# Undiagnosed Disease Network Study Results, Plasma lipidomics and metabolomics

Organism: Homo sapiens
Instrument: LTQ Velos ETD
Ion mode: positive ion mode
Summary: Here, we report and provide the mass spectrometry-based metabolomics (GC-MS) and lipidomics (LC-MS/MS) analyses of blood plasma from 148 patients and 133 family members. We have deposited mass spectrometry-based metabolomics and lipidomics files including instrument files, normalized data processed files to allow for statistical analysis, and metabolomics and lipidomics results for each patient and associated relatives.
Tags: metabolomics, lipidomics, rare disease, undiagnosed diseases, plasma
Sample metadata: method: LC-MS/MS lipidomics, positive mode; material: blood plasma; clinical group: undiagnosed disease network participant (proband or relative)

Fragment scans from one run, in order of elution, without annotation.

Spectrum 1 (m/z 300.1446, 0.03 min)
high, over 20%: 282.0550 283.0589
mid, 5 to 20%: 81.0163 106.0759 109.0975 124.1526 126.0524 142.1408 199.1546 212.0247 220.1981 237.0474 247.1770
low, up to 5%: 144.0725

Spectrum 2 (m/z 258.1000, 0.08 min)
high, over 20%: 99.0475 186.0612 198.0758 216.9879 240.2030 241.0755
mid, 5 to 20%: 88.0672 145.1089 156.8347 178.8385 198.9263 212.2438 222.1494 223.2322

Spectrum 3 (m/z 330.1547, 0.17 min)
high, over 20%: 185.9788 207.1355 313.1140
mid, 5 to 20%: 145.1138 244.9133 255.0933 258.0350 288.1400 312.1312
low, up to 5%: 142.9839 165.0567 266.7993 270.0625 271.3102

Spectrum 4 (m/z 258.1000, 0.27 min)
high, over 20%: 98.9693 216.8907 240.2708 241.1619
mid, 5 to 20%: 117.0482 167.1609 168.0676 185.8217 199.9015 230.0370
low, up to 5%: 156.0935 195.1685 198.2547 229.0884

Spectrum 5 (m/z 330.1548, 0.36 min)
high, over 20%: 186.0612 207.2030 312.3091 313.2619
mid, 5 to 20%: 155.0679 165.2027 186.9910 237.1779 244.9066 254.0476 259.1967 268.2194 270.2923 272.1924

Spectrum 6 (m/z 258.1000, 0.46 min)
high, over 20%: 98.9978 201.8451 223.0620 240.0513 241.1512
mid, 5 to 20%: 167.0371 184.0902 186.0073 198.1016 214.0600 215.9218 216.8633 222.1880 226.2288

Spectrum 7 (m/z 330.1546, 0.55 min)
high, over 20%: 186.0366 207.0663 272.2040 313.1275
mid, 5 to 20%: 73.1033 125.0262 144.9685 244.9420 258.0744 266.7493 271.1350 288.2383 312.2126
low, up to 5%: 128.9348

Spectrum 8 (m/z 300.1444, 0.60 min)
high, over 20%: 257.1823 282.1547 283.1255
mid, 5 to 20%: 164.9159 176.0056 194.2365 226.2694 240.7625 242.1624 253.2677 254.2142 260.0747 263.9625 269.2131

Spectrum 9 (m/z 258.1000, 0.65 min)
high, over 20%: 99.0036 186.0515 223.1584 240.1818 241.2337
mid, 5 to 20%: 107.0793 180.2097 195.1645 212.0374 213.1732 216.2769 216.8910 222.1447 226.1980

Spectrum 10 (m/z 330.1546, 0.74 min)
high, over 20%: 186.0651 207.1271 313.2389
mid, 5 to 20%: 145.0766 159.1375 187.0325 253.1533 267.1672 268.2255 272.2695 284.3180 295.2312 312.1820
low, up to 5%: 294.3216

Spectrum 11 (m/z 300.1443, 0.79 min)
high, over 20%: 282.1761 283.1584
mid, 5 to 20%: 168.0682 169.1721 170.1168 237.2177 254.2155 258.8350 264.2860 265.1215
low, up to 5%: 106.0374 126.9984 200.8427 271.1995

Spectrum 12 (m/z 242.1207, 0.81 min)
high, over 20%: 182.0375 184.1739 196.1100 199.8370 200.9841 206.1095 224.1447 225.0982
mid, 5 to 20%: 98.0813 123.1062 126.0816 168.1467 171.0129 193.1045

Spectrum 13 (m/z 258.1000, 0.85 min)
high, over 20%: 99.0205 198.1206 216.8825 240.0778 241.1104
mid, 5 to 20%: 98.0055 136.9829 185.0440 186.0001 188.1888 196.1388 203.8021 211.2700 234.7927

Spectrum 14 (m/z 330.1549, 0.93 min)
high, over 20%: 186.1296 207.0974
mid, 5 to 20%: 145.1464 244.9696 267.1847 272.1821 295.1963 312.2042 313.1921
low, up to 5%: 169.2036 187.0465 258.0650 268.2375 313.9599

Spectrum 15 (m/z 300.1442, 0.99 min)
high, over 20%: 282.1151 283.0213
mid, 5 to 20%: 168.0332 198.1666 209.1140 232.0224 240.9750 254.2331 256.0171 264.1076 268.1956 272.0572
low, up to 5%: 95.0178 145.0274

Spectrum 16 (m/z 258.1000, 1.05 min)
high, over 20%: 98.0864 99.0121 221.2653 241.2349
mid, 5 to 20%: 109.0020 172.1672 175.9791 197.1184 198.1558 215.1148 216.2103 216.8403 223.1736 229.2349

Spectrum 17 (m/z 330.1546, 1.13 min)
high, over 20%: 185.9576 207.0339 313.1786
mid, 5 to 20%: 145.1102 183.1188 213.1183 256.1395 258.1705 268.2361 271.2254 272.1138 312.3182
low, up to 5%: 245.0183 270.3060

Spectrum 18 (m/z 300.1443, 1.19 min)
high, over 20%: 240.2598 282.1249 283.1952
mid, 5 to 20%: 81.0844 123.0771 143.0114 168.1090 215.9926 227.1462 254.2132 258.1652 264.1700 265.2738 270.0694

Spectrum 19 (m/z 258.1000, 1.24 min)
high, over 20%: 240.8852
mid, 5 to 20%: 98.9077 125.9083 144.9519 200.1784
low, up to 5%: 115.0788 128.0259 160.1365 168.0860 170.0799 181.0061 185.0751 186.0839 234.9611

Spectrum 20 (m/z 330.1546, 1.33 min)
high, over 20%: 186.0856 207.0479 312.1637 313.0845
mid, 5 to 20%: 145.0616 174.9635 206.1570 245.0332 255.7934 270.0316 272.1702 295.1199
low, up to 5%: 211.0164 246.2324

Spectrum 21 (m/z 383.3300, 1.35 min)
high, over 20%: 284.9602 365.0875
mid, 5 to 20%: 157.1104 163.1031 295.3095 323.0208
low, up to 5%: 135.0450 137.0846 247.2576 253.1710 257.1846 263.0367 325.0220 327.2585

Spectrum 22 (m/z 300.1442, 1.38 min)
high, over 20%: 282.3008 283.2965
mid, 5 to 20%: 94.0967 127.1319 165.1115 165.8767 180.8302 242.1656 243.1606 253.2123 258.2303 264.1342 272.1248 277.0899

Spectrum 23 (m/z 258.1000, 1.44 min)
high, over 20%: 99.0253 216.8210 241.1786
mid, 5 to 20%: 104.0392 107.0998 113.0347 121.9974 144.0353 158.0106 194.0771 198.1272 199.1708 224.2729 239.1837

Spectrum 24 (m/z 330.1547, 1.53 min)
high, over 20%: 186.0423 207.1126 313.0397
mid, 5 to 20%: 145.0454 245.0207 267.0346 272.1443 312.0429
low, up to 5%: 124.0565 186.9831 206.0792 284.2633 285.9958 311.2907

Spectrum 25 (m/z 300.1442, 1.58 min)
high, over 20%: 282.2696 283.1345
mid, 5 to 20%: 109.1216 128.0568 168.1115 212.1685 240.0510 240.9177 246.2588 265.2672 266.1524 281.0454
low, up to 5%: 122.9915 269.1075

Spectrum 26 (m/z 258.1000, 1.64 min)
high, over 20%: 99.0206 217.1227 240.2479 241.1911
mid, 5 to 20%: 97.0575 141.1223 181.0842 183.1086 202.0795 211.2168 214.2141 228.0035 235.0825 238.1646

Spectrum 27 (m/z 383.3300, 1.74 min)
high, over 20%: 284.8198 364.9865
mid, 5 to 20%: 247.1550 253.1606 322.8361 366.1132
low, up to 5%: 157.0853 163.1322 229.1519 271.1392 295.1660 309.2654 341.1616 347.1565

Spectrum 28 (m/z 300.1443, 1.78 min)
high, over 20%: 282.2501 283.2130
mid, 5 to 20%: 182.1080 193.0266 204.0964 206.8892 223.7604 240.0287 242.0649 252.1868 253.0114 255.1386 258.1304 264.1991

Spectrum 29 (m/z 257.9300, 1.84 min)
high, over 20%: 223.1534 239.2297 240.2334 241.1364
mid, 5 to 20%: 99.0234 160.1961 169.1742 170.1061 181.1413 182.9531 198.0803 217.0150 229.0983 243.3065

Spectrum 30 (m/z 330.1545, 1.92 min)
high, over 20%: 207.1130 313.1904
mid, 5 to 20%: 186.0203 187.0774 253.2513 266.9951 272.0815 284.1727 295.1801 312.2360
low, up to 5%: 171.2047 254.0736 268.2188 270.1747

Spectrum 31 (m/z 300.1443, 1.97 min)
high, over 20%: 240.0758 282.0604 283.1222
mid, 5 to 20%: 89.0412 112.0907 168.0350 200.2076 210.2438 225.2768 247.2559 257.7105 260.1845 264.1849 270.7821

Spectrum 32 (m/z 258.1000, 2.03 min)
high, over 20%: 99.0253 186.0586 216.1184 216.7872 240.1969 241.0591
mid, 5 to 20%: 84.0821 104.0384 120.9554 155.0536 184.2159 187.9936 213.1270 228.8261

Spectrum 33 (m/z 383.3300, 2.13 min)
high, over 20%: 365.2267
mid, 5 to 20%: 81.0730 157.1278 163.0865 211.2188 219.2387 247.1853 253.2818 284.9582 347.1670
low, up to 5%: 295.2389 303.2594 309.3343 367.1856

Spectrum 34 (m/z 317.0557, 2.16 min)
high, over 20%: 271.0023 289.0080 299.0839
mid, 5 to 20%: 259.2120 272.1012 289.9591 300.1508
low, up to 5%: 215.1479 256.3202 257.1609 258.2017 273.1927 285.1768 297.9211

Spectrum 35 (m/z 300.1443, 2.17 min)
high, over 20%: 236.8987 268.9032 282.1297 283.0164
mid, 5 to 20%: 97.1073 167.9792 209.0348 219.0612 222.9030 234.7531 240.0618 256.0334 266.2812 274.1628

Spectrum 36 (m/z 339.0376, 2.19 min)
high, over 20%: 280.9788 311.0086 321.1364
mid, 5 to 20%: 279.2199 306.9226
low, up to 5%: 209.0890 247.2855 251.1241 253.0513 265.2082 277.1486 303.2773 304.2849 322.1825

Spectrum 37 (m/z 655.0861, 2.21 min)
high, over 20%: 338.9509 576.9895 609.0301 622.8472 636.9584 655.0880
mid, 5 to 20%: 355.3318 376.9421 481.1092 491.9043 556.9899 565.1293 595.2880 638.1676

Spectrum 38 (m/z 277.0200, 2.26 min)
high, over 20%: 199.0367 244.9976 277.0239
mid, 5 to 20%: 147.0207 181.0263 213.0525 259.0132
low, up to 5%: 98.9838 117.0100 151.0156 165.0312 195.0421

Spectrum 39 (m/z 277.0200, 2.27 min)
high, over 20%: 199.0003 244.9817
mid, 5 to 20%: 213.0168 259.0381
low, up to 5%: 180.9638 219.2305

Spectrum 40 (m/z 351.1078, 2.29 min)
high, over 20%: 170.9573 191.1758 211.2419 293.0254 331.3468 333.1452
mid, 5 to 20%: 200.8565 209.7593 218.1761 239.0585 245.0965 253.0253 304.8139 328.3195

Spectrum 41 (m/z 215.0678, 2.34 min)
high, over 20%: 101.0015 118.9702
mid, 5 to 20%: 71.0703 83.0288 96.9447 164.9523
low, up to 5%: 136.9835 183.0235 185.0770 196.9993

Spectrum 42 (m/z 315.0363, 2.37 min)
high, over 20%: 283.0473
mid, 5 to 20%: 219.0907 283.9806 287.2180 297.2152
low, up to 5%: 182.0941 189.0988 229.0761 255.0716 269.3209

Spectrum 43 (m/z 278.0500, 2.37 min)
high, over 20%: 183.0413 200.0406 214.0540 229.0019 246.0011 261.0291
mid, 5 to 20%: 97.1028 99.0217 117.8361 202.1917

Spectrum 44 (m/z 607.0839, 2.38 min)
high, over 20%: 309.1209 315.0367 321.1210
mid, 5 to 20%: 277.1312
low, up to 5%: 159.9183 169.1342 186.8706 219.0404 241.7441 283.0130 310.1266 320.7869 474.5429 594.7949

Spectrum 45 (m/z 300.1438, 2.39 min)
high, over 20%: 283.1244
mid, 5 to 20%: 118.0841 237.0613 268.1523 269.0008 282.2015
low, up to 5%: 137.9404 168.0099 219.0630 236.0456 241.2414 255.2823 256.9813 272.3091

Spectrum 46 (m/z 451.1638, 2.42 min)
high, over 20%: 387.1671 395.1039 433.1295
low, up to 5%: 331.1054 339.0681 377.0812 394.2823

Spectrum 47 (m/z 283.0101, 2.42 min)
high, over 20%: 89.0741 132.9726 177.0436 195.0497 265.1619
mid, 5 to 20%: 221.1765 239.1183
low, up to 5%: 151.2003 175.0565 183.0822 237.0812 241.0962 247.1891 250.9930

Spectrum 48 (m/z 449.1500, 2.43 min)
high, over 20%: 337.0238 393.0865
mid, 5 to 20%: 449.1481
low, up to 5%: 260.9925

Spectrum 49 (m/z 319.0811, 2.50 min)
high, over 20%: 123.1056 259.2206 281.0887 301.1520 302.1906
mid, 5 to 20%: 130.0447 132.9620 153.0935 191.9203 236.8499 263.1772 273.0381 275.3218 287.0862

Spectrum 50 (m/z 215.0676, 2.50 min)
high, over 20%: 100.9904 118.9634
mid, 5 to 20%: 83.0117 96.9565 164.9477
low, up to 5%: 89.0939 136.9686 183.0988 185.0492 196.9801

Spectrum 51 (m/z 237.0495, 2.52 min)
high, over 20%: 104.0001 118.8820 204.9666 219.1182
mid, 5 to 20%: 141.0903 179.1464 218.1082
low, up to 5%: 104.9879 122.9752 125.0479 162.8708 164.1858 177.0896 220.1493

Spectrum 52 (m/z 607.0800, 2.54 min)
high, over 20%: 309.1210 315.0370 321.1204
mid, 5 to 20%: 277.1312
low, up to 5%: 137.9982 173.8557 201.2225 283.0107 336.4070 344.2263 463.7359 507.1027 545.4760 569.6932

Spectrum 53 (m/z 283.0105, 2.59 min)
high, over 20%: 89.0446 133.0926 177.0667
mid, 5 to 20%: 150.8080 239.1028 264.8678 266.0965
low, up to 5%: 164.9023 177.8759 209.0347 211.1554 223.1768 224.9822 250.9175

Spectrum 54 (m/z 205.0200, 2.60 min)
high, over 20%: 148.9789 188.0121
mid, 5 to 20%: 162.9380 172.0120 173.0602 177.2055
low, up to 5%: 105.0282 131.9184 132.9917 142.9525 144.0634

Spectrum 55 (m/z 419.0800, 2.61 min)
high, over 20%: 237.0074
mid, 5 to 20%: 127.0937 255.1244 269.0625 283.0199 332.8973 337.0314 345.1866 359.1482 361.1138 375.0964 387.1413 401.2498 402.2524

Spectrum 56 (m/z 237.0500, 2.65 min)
high, over 20%: 205.0681
mid, 5 to 20%: 104.0170 119.0216 121.0246 138.0766 163.1651 179.0592 219.1901
low, up to 5%: 103.0260 159.0848 164.1421 175.2123 205.9131 209.2212

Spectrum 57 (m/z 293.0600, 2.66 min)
high, over 20%: 128.9021 197.0190 215.0355 261.0010 275.0237
mid, 5 to 20%: 242.9738
low, up to 5%: 167.0725 211.0365 229.1136 233.1270 236.9981

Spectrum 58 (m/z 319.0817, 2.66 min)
high, over 20%: 97.9907 103.9992 119.9493 128.9534 175.1437 180.0763 229.0795 237.0516 275.3009

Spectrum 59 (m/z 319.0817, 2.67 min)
high, over 20%: 201.1820 237.1015 259.1345 283.1646 287.2186 301.1803
mid, 5 to 20%: 105.1254 137.0485 199.0844 215.1480 227.0258 251.3172 255.0568 302.1624

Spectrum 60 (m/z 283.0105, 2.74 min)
high, over 20%: 89.0509 133.0008 177.0048 239.1498 255.2194 265.1555 266.0405
mid, 5 to 20%: 181.0878 195.0522 208.1567 209.1798 223.0996 247.1645 251.0750

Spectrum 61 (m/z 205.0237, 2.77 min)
high, over 20%: 149.0535 188.1628
mid, 5 to 20%: 133.1036 147.0995 159.0054 161.1064 162.1120 175.1847 189.0091
low, up to 5%: 102.1184 114.9657 116.1193 160.1854 163.9726

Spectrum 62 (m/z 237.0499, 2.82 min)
high, over 20%: 104.0029 159.0551 163.1032 177.1613 205.0312 219.0558
mid, 5 to 20%: 105.0287 118.9451 160.0407 162.0529 179.0379 181.0353 195.1414 218.1026

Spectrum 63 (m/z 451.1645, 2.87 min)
high, over 20%: 387.1187 394.9986 433.0591
low, up to 5%: 331.0721 377.0744 386.2603

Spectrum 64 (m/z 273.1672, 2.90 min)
high, over 20%: 132.9930 227.2085 255.1516
mid, 5 to 20%: 144.9824 171.0637 175.0838 192.9421 205.0195 212.1494 213.2133 214.1680 215.1119 241.1073 256.1267

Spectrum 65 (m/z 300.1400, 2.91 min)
high, over 20%: 241.0449 283.1000
mid, 5 to 20%: 85.0582 111.0586 165.0504 168.1088 192.0531 208.0176 212.0270 245.1473 256.1349 268.0665 282.1558
low, up to 5%: 254.8209

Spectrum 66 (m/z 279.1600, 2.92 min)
high, over 20%: 149.0233
mid, 5 to 20%: 120.9658 183.0417
low, up to 5%: 133.1010 137.0942 146.8150 163.0997 201.0523 219.1384 220.8859 260.8610 261.2189

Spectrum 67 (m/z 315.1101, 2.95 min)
high, over 20%: 187.1222 254.1823 255.1524 256.2537 283.1704 297.1589
mid, 5 to 20%: 85.0762 153.0267 241.2120 269.2750 273.2172 279.2628 287.1587 298.2055

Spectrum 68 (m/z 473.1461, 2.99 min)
high, over 20%: 409.1870 410.3164 417.1350 455.3166
mid, 5 to 20%: 251.2076 371.2631 399.2395 412.9275 413.8832 414.9492 431.8392 441.6743 454.4825 456.3179

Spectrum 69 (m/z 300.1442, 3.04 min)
high, over 20%: 167.9608 282.1979 283.0616
mid, 5 to 20%: 203.2176 240.0372 253.2001 255.1804
low, up to 5%: 98.1177 182.0362 218.0078 236.2023 253.8729 259.0872 270.0370

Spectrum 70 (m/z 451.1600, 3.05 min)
high, over 20%: 331.1307 377.0919 387.1938 395.1018 433.1546 451.1652
mid, 5 to 20%: 165.0314 175.0156 231.0784 313.1204 321.0292 339.0396 369.1831
low, up to 5%: 117.0101

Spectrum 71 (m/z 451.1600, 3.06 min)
high, over 20%: 387.1149 395.0108 433.0498
mid, 5 to 20%: 331.0587
low, up to 5%: 338.9898 369.1356 377.0150

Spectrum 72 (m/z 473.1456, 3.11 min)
high, over 20%: 409.1300
mid, 5 to 20%: 373.1802 410.1440 417.1770 455.1783
low, up to 5%: 266.9681 333.1716 371.0695 395.3120 412.9566 414.8816 437.2283 441.0268 454.2816

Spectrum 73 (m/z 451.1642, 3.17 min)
high, over 20%: 387.1296 395.0213 433.0765
low, up to 5%: 331.0709 338.9518 369.2154 377.0474

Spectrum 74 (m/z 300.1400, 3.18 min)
high, over 20%: 282.1695 283.1909
mid, 5 to 20%: 99.0714 168.0353 183.1639 241.1212 244.2987 254.2341 265.1269
low, up to 5%: 112.8845 257.2084 264.2487 272.0421 277.3216

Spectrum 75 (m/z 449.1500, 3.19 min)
high, over 20%: 328.8336 337.0235 393.0865
mid, 5 to 20%: 260.9926
low, up to 5%: 141.0662 142.9491 147.1163 164.9303 288.8563 309.7113 346.8475 367.0778 430.7791 433.9550

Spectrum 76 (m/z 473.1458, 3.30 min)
high, over 20%: 409.1317 454.8738
mid, 5 to 20%: 353.4192 371.1223 385.2327 410.2286 415.1147 417.1421 418.0799 429.0685 431.8088 437.3166 456.1425 462.0698

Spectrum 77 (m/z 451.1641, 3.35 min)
high, over 20%: 387.1951 395.1008 433.1534
low, up to 5%: 331.1526 339.0950 377.1279

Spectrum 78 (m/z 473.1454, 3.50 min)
high, over 20%: 409.0946 417.0972
mid, 5 to 20%: 371.1868 410.1877 419.2586 431.8394 437.3388 455.3573 456.2678
low, up to 5%: 284.9914 375.0700 385.1567 415.1933 429.2234

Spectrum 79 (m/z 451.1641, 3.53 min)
high, over 20%: 387.1142 395.0380 433.0883
low, up to 5%: 331.1822 377.0418

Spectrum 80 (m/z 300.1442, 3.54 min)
high, over 20%: 282.1818 283.1487
mid, 5 to 20%: 86.0861 123.1308 168.0715 199.1818 215.2183 223.1252 234.2412 241.2653 244.1551 255.2184 265.2849 272.2731

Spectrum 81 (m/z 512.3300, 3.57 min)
high, over 20%: 104.1067 184.0731 512.3339
mid, 5 to 20%: 431.7865 494.3237
low, up to 5%: 258.1092 311.2576 413.7760

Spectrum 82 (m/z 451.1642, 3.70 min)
high, over 20%: 387.0898 395.0328 433.0811
low, up to 5%: 331.0621 338.9906 377.0370 394.2863

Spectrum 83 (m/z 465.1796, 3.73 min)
high, over 20%: 387.1851 409.0546 433.1153
low, up to 5%: 331.1193 377.0875 447.2638

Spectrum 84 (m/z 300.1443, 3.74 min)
high, over 20%: 114.1014 282.1674 283.1455
mid, 5 to 20%: 167.0783 168.1514 196.2324 216.1037 226.1212 229.2127 264.2414
low, up to 5%: 128.0434 198.9364 211.1698 268.1804

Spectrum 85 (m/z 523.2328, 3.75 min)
high, over 20%: 362.8419 442.8089 460.8182
mid, 5 to 20%: 139.8565 177.0301 331.1282 398.8516 433.1511 453.7216 490.3820 491.0600 512.4404

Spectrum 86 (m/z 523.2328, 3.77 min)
high, over 20%: 465.0319
mid, 5 to 20%: 387.1437 424.8015 463.1898 504.7561 505.3721
low, up to 5%: 278.0663 433.2692 477.4448 479.5524 481.9962 487.1495 506.4378 517.2626

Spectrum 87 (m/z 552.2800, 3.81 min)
high, over 20%: 465.1974
mid, 5 to 20%: 327.1695 493.8925 495.1538 533.4074 534.3020 535.3392
low, up to 5%: 239.2118 453.8475 456.2226 491.9827 492.9135 516.8973 543.1351

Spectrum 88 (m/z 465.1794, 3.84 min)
high, over 20%: 387.0924 409.0111 433.0477
low, up to 5%: 331.0466 369.0897 376.9794 447.2530

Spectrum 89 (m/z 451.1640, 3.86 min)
high, over 20%: 387.1888 395.0977 433.1193
low, up to 5%: 331.1729 339.0921 377.1088

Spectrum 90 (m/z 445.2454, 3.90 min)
high, over 20%: 409.3471 427.3283 429.1486
mid, 5 to 20%: 271.2879 343.1389 353.2867 360.3190 382.0042 387.3430 389.1759 399.2039 411.2376 426.3792 428.2665

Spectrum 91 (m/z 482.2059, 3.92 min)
high, over 20%: 339.2506 402.8313
mid, 5 to 20%: 106.8855 164.9316 270.7148 340.2539 368.0379 384.8239 464.7895
